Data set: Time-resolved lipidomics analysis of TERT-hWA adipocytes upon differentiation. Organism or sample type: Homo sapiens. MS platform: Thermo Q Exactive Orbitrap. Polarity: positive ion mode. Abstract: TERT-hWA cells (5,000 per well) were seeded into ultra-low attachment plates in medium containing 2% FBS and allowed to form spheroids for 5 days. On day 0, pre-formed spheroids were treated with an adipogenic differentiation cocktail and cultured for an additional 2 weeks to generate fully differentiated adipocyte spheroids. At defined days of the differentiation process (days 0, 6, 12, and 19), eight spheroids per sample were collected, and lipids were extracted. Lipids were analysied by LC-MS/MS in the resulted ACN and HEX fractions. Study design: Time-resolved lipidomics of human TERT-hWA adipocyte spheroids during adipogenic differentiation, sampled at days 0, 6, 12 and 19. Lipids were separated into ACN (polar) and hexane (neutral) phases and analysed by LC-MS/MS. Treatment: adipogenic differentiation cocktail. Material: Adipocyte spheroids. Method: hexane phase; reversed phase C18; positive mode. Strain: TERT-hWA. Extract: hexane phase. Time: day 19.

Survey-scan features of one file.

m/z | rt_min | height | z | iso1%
498.4006 | 30.71 | 5.4e4 | - | -
369.1889 | 30.71 | 5.3e4 | - | -
362.2269 | 30.71 | 5.1e4 | - | -
363.3108 | 30.71 | 4.6e4 | - | -
468.3901 | 30.75 | 2.9e5 | - | -
398.8879 | 30.75 | 1.8e5 | - | -
287.9617 | 30.75 | 8.0e4 | - | -
594.6024 | 30.75 | 5.7e4 | - | -
384.3472 | 30.75 | 5.4e4 | - | -
286.2016 | 30.75 | 4.9e4 | - | -
323.1469 | 30.80 | 5.7e4 | - | -
280.1755 | 30.80 | 4.2e4 | - | -
777.8132 | 30.80 | 4.1e4 | - | -
555.1773 | 30.84 | 4.8e4 | - | -
493.4450 | 30.84 | 4.0e4 | - | -
260.1495 | 30.89 | 6.0e4 | - | -
371.1014 | 30.89 | 5.1e4 | - | -
386.2825 | 30.89 | 4.9e4 | - | -
251.1627 | 30.93 | 1.2e5 | - | -
341.1575 | 30.93 | 7.4e4 | - | -
538.1452 | 30.93 | 4.8e4 | - | -
256.0795 | 30.93 | 4.3e4 | - | -
584.4739 | 30.97 | 1.3e5 | - | -
313.1621 | 30.97 | 9.4e4 | - | -
378.2128 | 30.97 | 5.8e4 | - | -
277.1780 | 30.97 | 5.2e4 | - | -
592.8213 | 30.97 | 4.7e4 | - | -
369.8881 | 31.02 | 1.9e5 | - | -
271.1155 | 31.02 | 1.2e5 | - | -
285.1312 | 31.02 | 9.6e4 | - | -
504.3483 | 31.02 | 6.0e4 | - | -
379.2526 | 31.02 | 4.6e4 | - | -
287.1471 | 31.02 | 4.3e4 | - | -
325.2925 | 31.06 | 4.9e4 | - | -
571.4353 | 31.06 | 4.1e4 | - | -
399.2501 | 31.11 | 9.3e4 | - | -
265.1420 | 31.11 | 8.1e4 | - | -
585.3762 | 31.11 | 5.6e4 | - | -
416.3741 | 31.11 | 5.3e4 | - | -
258.1704 | 31.11 | 5.2e4 | - | -
553.1980 | 31.11 | 5.0e4 | - | -
477.9057 | 31.11 | 4.4e4 | - | -
272.2587 | 31.15 | 5.7e4 | - | -
478.9273 | 31.15 | 5.6e4 | - | -
385.1839 | 31.15 | 5.5e4 | - | -
336.5680 | 31.15 | 5.0e4 | - | -
631.8096 | 31.15 | 4.9e4 | - | -
832.2421 | 31.15 | 4.8e4 | - | -
736.5441 | 31.15 | 3.9e4 | - | -
311.1843 | 31.20 | 5.7e4 | - | -
458.8441 | 31.20 | 5.2e4 | - | -
386.2824 | 31.20 | 4.6e4 | - | -
291.1568 | 31.20 | 4.5e4 | - | -
341.2670 | 31.20 | 4.3e4 | - | -
427.8470 | 31.24 | 8.8e4 | - | -
268.1991 | 31.24 | 5.6e4 | - | -
276.8787 | 31.28 | 1.0e5 | - | -
307.1894 | 31.28 | 4.4e4 | - | -
337.2353 | 31.33 | 8.6e4 | - | -
394.3014 | 31.33 | 7.9e4 | - | -
336.2020 | 31.33 | 6.4e4 | - | -
288.2254 | 31.37 | 9.9e4 | - | -
253.1417 | 31.37 | 8.8e4 | - | -
342.8690 | 31.42 | 2.2e5 | - | -
261.1101 | 31.42 | 1.2e5 | - | -
470.8125 | 31.42 | 8.3e4 | - | -
568.3254 | 31.42 | 5.1e4 | - | -
256.0795 | 31.42 | 4.7e4 | - | -
748.8543 | 31.42 | 4.6e4 | - | -
263.1636 | 31.42 | 3.9e4 | - | -
269.2102 | 31.46 | 1.5e5 | - | -
274.8816 | 31.46 | 1.2e5 | - | -
301.9006 | 31.46 | 1.2e5 | - | -
331.2234 | 31.46 | 8.3e4 | - | -
773.2751 | 31.46 | 5.1e4 | - | -
279.1943 | 31.46 | 4.1e4 | - | -
439.8724 | 31.51 | 6.5e4 | - | -
306.9434 | 31.55 | 9.3e4 | - | -
672.7782 | 31.55 | 4.4e4 | - | -
455.3139 | 31.59 | 7.4e4 | - | -
538.8004 | 31.59 | 6.4e4 | - | -
284.9935 | 31.64 | 1.1e5 | - | -
468.8156 | 31.64 | 7.6e4 | - | -
363.3108 | 31.64 | 4.7e4 | - | -
285.2983 | 31.68 | 7.3e4 | - | -
306.3005 | 31.73 | 1.8e5 | - | -
305.1723 | 31.73 | 6.0e4 | - | -
295.1155 | 31.73 | 5.2e4 | - | -
341.2670 | 31.73 | 5.0e4 | - | -
298.2459 | 31.73 | 4.3e4 | - | -
289.1777 | 31.77 | 6.1e4 | - | -
751.5624 | 31.77 | 5.1e4 | - | -
368.2645 | 31.77 | 4.7e4 | - | -
371.1015 | 31.77 | 3.9e4 | - | -
330.2195 | 31.82 | 2.7e5 | - | -
546.8319 | 31.82 | 1.8e5 | - | -
385.1542 | 31.82 | 7.3e4 | - | -
592.8211 | 31.82 | 5.1e4 | - | -
379.2527 | 31.82 | 4.7e4 | - | -
279.1797 | 31.86 | 1.2e5 | - | -
481.2848 | 31.86 | 9.8e4 | - | -
402.8248 | 31.86 | 9.2e4 | - | -
317.3054 | 31.86 | 6.4e4 | - | -
470.3330 | 31.86 | 5.9e4 | - | -
325.1992 | 31.86 | 5.7e4 | - | -
538.1451 | 31.86 | 5.0e4 | - | -
322.1864 | 31.86 | 4.9e4 | - | -
267.1576 | 31.90 | 1.1e5 | - | -
480.1584 | 31.90 | 6.2e4 | - | -
290.1601 | 31.90 | 4.7e4 | - | -
832.2419 | 31.90 | 4.6e4 | - | -
686.4400 | 31.95 | 1.0e5 | - | -
560.5214 | 31.95 | 6.0e4 | - | -
406.7859 | 31.95 | 5.3e4 | - | -
356.3889 | 31.95 | 4.9e4 | - | -
368.4252 | 31.95 | 4.6e4 | - | -
495.8345 | 31.99 | 8.2e4 | - | -
327.1784 | 31.99 | 5.8e4 | - | -
736.5435 | 31.99 | 4.9e4 | - | -
469.3297 | 32.04 | 1.4e5 | - | -
269.0746 | 32.04 | 7.0e4 | - | -
393.2979 | 32.08 | 2.6e5 | - | -
570.4584 | 32.08 | 2.5e5 | - | -
442.3028 | 32.08 | 1.0e5 | - | -
555.4663 | 32.08 | 8.0e4 | - | -
463.1314 | 32.08 | 5.0e4 | - | -
349.2367 | 32.08 | 4.8e4 | - | -
485.3595 | 32.08 | 4.6e4 | - | -
638.6564 | 32.08 | 4.5e4 | - | -
594.6027 | 32.08 | 4.4e4 | - | -
300.2020 | 32.12 | 1.3e5 | - | -
391.1075 | 32.12 | 9.1e4 | - | -
604.7905 | 32.12 | 6.0e4 | - | -
389.3463 | 32.12 | 5.9e4 | - | -
312.2383 | 32.12 | 4.9e4 | - | -
601.4718 | 32.12 | 4.9e4 | - | -
412.8536 | 32.17 | 2.0e5 | - | -
559.5181 | 32.17 | 1.6e5 | - | -
335.1748 | 32.17 | 9.8e4 | - | -
368.2920 | 32.17 | 6.3e4 | - | -
462.1470 | 32.17 | 5.7e4 | - | -
298.2458 | 32.17 | 5.3e4 | - | -
258.1703 | 32.17 | 5.0e4 | - | -
464.2923 | 32.17 | 4.9e4 | - | -
331.2026 | 32.21 | 2.7e5 | - | -
384.2081 | 32.21 | 1.1e5 | - | -
682.8068 | 32.21 | 1.0e5 | - | -
338.2323 | 32.21 | 8.9e4 | - | -
670.8380 | 32.21 | 6.8e4 | - | -
588.5529 | 32.21 | 6.2e4 | - | -
268.1991 | 32.21 | 5.9e4 | - | -
315.1497 | 32.21 | 5.0e4 | - | -
460.3067 | 32.21 | 4.8e4 | - | -
317.1360 | 32.21 | 4.7e4 | - | -
330.0088 | 32.26 | 2.1e5 | - | -
350.9874 | 32.26 | 1.8e5 | - | -
614.8192 | 32.26 | 1.4e5 | - | -
299.1469 | 32.26 | 1.3e5 | - | -
269.1363 | 32.26 | 1.3e5 | - | -
295.1518 | 32.26 | 7.0e4 | - | -
309.1676 | 32.26 | 5.8e4 | - | -
606.7876 | 32.26 | 5.5e4 | - | -
307.2249 | 32.26 | 4.7e4 | - | -
585.3759 | 32.26 | 4.5e4 | - | -
320.2434 | 32.26 | 4.5e4 | - | -
336.1290 | 32.30 | 1.9e5 | - | -
567.3218 | 32.30 | 1.5e5 | - | -
311.1470 | 32.30 | 9.1e4 | - | -
420.9686 | 32.30 | 8.1e4 | - | -
276.2173 | 32.30 | 5.0e4 | - | -
311.1842 | 32.30 | 4.9e4 | - | -
410.8567 | 32.35 | 2.7e5 | - | -
685.4365 | 32.35 | 2.2e5 | - | -
602.8505 | 32.35 | 8.9e4 | - | -
352.9831 | 32.35 | 7.7e4 | - | -
429.2616 | 32.35 | 7.3e4 | - | -
325.1627 | 32.35 | 6.7e4 | - | -
339.1418 | 32.35 | 6.3e4 | - | -
478.8444 | 32.39 | 2.2e5 | - | -
264.2536 | 32.39 | 1.7e5 | - | -
587.5492 | 32.39 | 1.5e5 | - | -
505.8636 | 32.39 | 1.4e5 | - | -
425.2153 | 32.39 | 1.2e5 | - | -
308.9405 | 32.39 | 9.0e4 | - | -
327.1418 | 32.39 | 7.5e4 | - | -
256.0793 | 32.39 | 5.3e4 | - | -
773.2753 | 32.39 | 5.1e4 | - | -
437.8757 | 32.44 | 1.9e5 | - | -
348.9904 | 32.44 | 1.7e5 | - | -
267.1206 | 32.44 | 9.8e4 | - | -
616.8162 | 32.44 | 8.8e4 | - | -
335.2560 | 32.44 | 5.8e4 | - | -
284.2223 | 32.44 | 5.5e4 | - | -
369.1890 | 32.44 | 5.2e4 | - | -
415.3165 | 32.44 | 5.0e4 | - | -
555.1773 | 32.44 | 4.6e4 | - | -
615.5802 | 32.44 | 4.4e4 | - | -
309.2040 | 32.48 | 2.7e5 | - | -
534.8633 | 32.48 | 1.3e5 | - | -
493.8945 | 32.48 | 6.2e4 | - | -
